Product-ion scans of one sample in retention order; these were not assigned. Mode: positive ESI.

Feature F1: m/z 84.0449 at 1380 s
56.050 (327) | 57.054 (454) | 67.030 (13) | 84.045 (999)

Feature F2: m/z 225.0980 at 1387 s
113.083 (410) | 113.964 (205) | 137.082 (640) | 141.077 (297) | 155.093 (576) | 165.077 (558) | 179.093 (999) | 183.088 (883) | 184.062 (212) | 197.103 (420)

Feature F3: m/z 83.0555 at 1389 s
55.042 (16) | 56.050 (794) | 57.054 (999) | 67.030 (21)

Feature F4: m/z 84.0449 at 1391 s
56.050 (343) | 57.054 (448) | 67.030 (13) | 84.045 (999)

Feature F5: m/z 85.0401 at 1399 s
58.066 (904) | 68.050 (999) | 68.090 (37) | 85.040 (987)

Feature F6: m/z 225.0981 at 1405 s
70.066 (136) | 113.083 (342) | 136.087 (182) | 137.082 (468) | 141.077 (250) | 155.093 (446) | 165.077 (512) | 179.093 (999) | 183.088 (780) | 197.103 (397)

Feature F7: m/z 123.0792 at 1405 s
54.034 (31) | 68.050 (26) | 68.083 (25) | 74.091 (27) | 81.045 (131) | 82.053 (999) | 95.061 (48) | 96.056 (40) | 96.064 (33) | 123.079 (149)

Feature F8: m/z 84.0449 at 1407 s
55.042 (6) | 56.050 (353) | 57.054 (470) | 67.030 (15) | 84.045 (999)

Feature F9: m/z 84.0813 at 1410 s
55.042 (19) | 56.050 (767) | 57.054 (999) | 67.030 (24)

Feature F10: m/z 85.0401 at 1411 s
58.066 (900) | 68.050 (858) | 77.105 (50) | 85.040 (999)

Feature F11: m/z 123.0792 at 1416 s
56.965 (304) | 61.008 (157) | 70.013 (889) | 79.018 (999) | 81.045 (25) | 82.053 (89) | 88.024 (79) | 95.061 (36) | 102.034 (40) | 123.080 (194)

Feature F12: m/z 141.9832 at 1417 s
59.931 (117) | 59.939 (16) | 74.979 (19) | 84.082 (16) | 100.957 (89) | 113.091 (48) | 113.964 (37) | 118.968 (999) | 141.983 (183)

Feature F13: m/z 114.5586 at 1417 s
62.024 (519) | 71.030 (999) | 80.035 (40) | 81.996 (97) | 82.014 (31) | 82.995 (192) | 91.002 (61) | 92.000 (88) | 94.046 (33) | 97.076 (35)

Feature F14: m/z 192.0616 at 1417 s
68.983 (56) | 82.014 (108) | 86.993 (41) | 100.025 (61) | 110.009 (609) | 118.984 (17) | 128.019 (999) | 146.030 (53) | 151.035 (161)

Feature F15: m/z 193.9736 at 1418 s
84.012 (80) | 88.991 (39) | 102.022 (75) | 108.961 (46) | 111.969 (39) | 112.007 (456) | 130.017 (999) | 148.028 (75) | 153.033 (194) | 170.973 (72)

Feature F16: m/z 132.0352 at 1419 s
79.000 (330) | 79.018 (94) | 79.997 (233) | 88.005 (999) | 89.003 (651) | 91.009 (85) | 100.014 (95) | 104.009 (106) | 115.964 (167) | 122.019 (133)

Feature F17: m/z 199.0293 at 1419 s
78.998 (59) | 97.008 (30) | 106.992 (905) | 116.976 (40) | 125.003 (397) | 130.008 (59) | 148.018 (32) | 158.003 (999) | 176.013 (175) | 199.030 (19)

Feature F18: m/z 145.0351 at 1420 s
60.987 (25) | 62.930 (62) | 78.997 (18) | 103.956 (120) | 104.009 (129) | 121.966 (617) | 122.019 (999) | 131.962 (26) | 140.030 (46) | 145.035 (57)

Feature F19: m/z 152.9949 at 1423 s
79.997 (156) | 88.005 (137) | 89.003 (999) | 98.008 (159) | 100.014 (158) | 111.969 (219) | 112.018 (611) | 117.960 (119) | 130.017 (145) | 140.975 (96)

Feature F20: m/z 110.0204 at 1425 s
68.994 (27) | 72.938 (22) | 77.999 (999) | 82.997 (12) | 87.005 (707)

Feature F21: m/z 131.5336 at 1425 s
79.000 (244) | 79.018 (82) | 80.993 (103) | 88.005 (999) | 97.010 (68) | 99.004 (188) | 104.009 (127) | 111.021 (47) | 115.964 (127) | 122.019 (533)

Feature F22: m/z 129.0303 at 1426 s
66.997 (23) | 77.999 (24) | 79.000 (188) | 79.018 (73) | 85.007 (35) | 88.005 (999) | 97.010 (66) | 111.021 (65) | 115.964 (109) | 116.972 (38)

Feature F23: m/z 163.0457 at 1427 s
104.009 (24) | 122.019 (137) | 130.967 (39) | 132.004 (21) | 138.034 (41) | 140.030 (999) | 145.035 (26) | 148.977 (46) | 150.014 (61) | 163.046 (889)

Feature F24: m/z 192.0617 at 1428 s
82.014 (82) | 86.993 (35) | 100.025 (76) | 110.009 (305) | 118.984 (65) | 123.965 (41) | 128.019 (999) | 146.030 (122) | 151.035 (162) | 168.940 (36)

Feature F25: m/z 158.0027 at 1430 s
63.003 (25) | 78.998 (119) | 97.008 (195) | 106.992 (801) | 112.112 (19) | 116.976 (20) | 125.003 (999) | 130.008 (83) | 148.018 (80) | 158.003 (58)

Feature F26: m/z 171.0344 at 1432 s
78.998 (220) | 89.072 (61) | 97.008 (287) | 102.013 (80) | 109.979 (35) | 118.984 (69) | 120.024 (225) | 130.008 (999) | 148.019 (675) | 171.035 (41)

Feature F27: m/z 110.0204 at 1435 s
68.994 (29) | 72.938 (23) | 77.999 (999) | 87.005 (687)

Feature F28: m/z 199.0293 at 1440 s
74.097 (57) | 78.998 (58) | 97.008 (44) | 106.992 (875) | 116.977 (29) | 125.003 (588) | 126.956 (30) | 130.008 (33) | 158.003 (999) | 176.014 (261)

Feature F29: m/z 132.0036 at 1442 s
80.993 (114) | 88.005 (298) | 88.024 (82) | 89.002 (287) | 98.008 (52) | 99.004 (413) | 104.009 (131) | 115.964 (65) | 122.019 (999) | 132.004 (62)

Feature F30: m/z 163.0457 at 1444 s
104.009 (20) | 122.019 (144) | 130.967 (38) | 132.004 (25) | 138.034 (42) | 140.030 (999) | 145.035 (21) | 148.977 (43) | 150.014 (61) | 163.046 (825)

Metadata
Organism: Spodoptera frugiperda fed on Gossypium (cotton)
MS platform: Q Exactive
Preparation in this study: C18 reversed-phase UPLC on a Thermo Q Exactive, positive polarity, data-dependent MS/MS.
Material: larval midgut content
Method: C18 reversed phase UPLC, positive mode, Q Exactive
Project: Massive Cotton pos gutcontent faeces
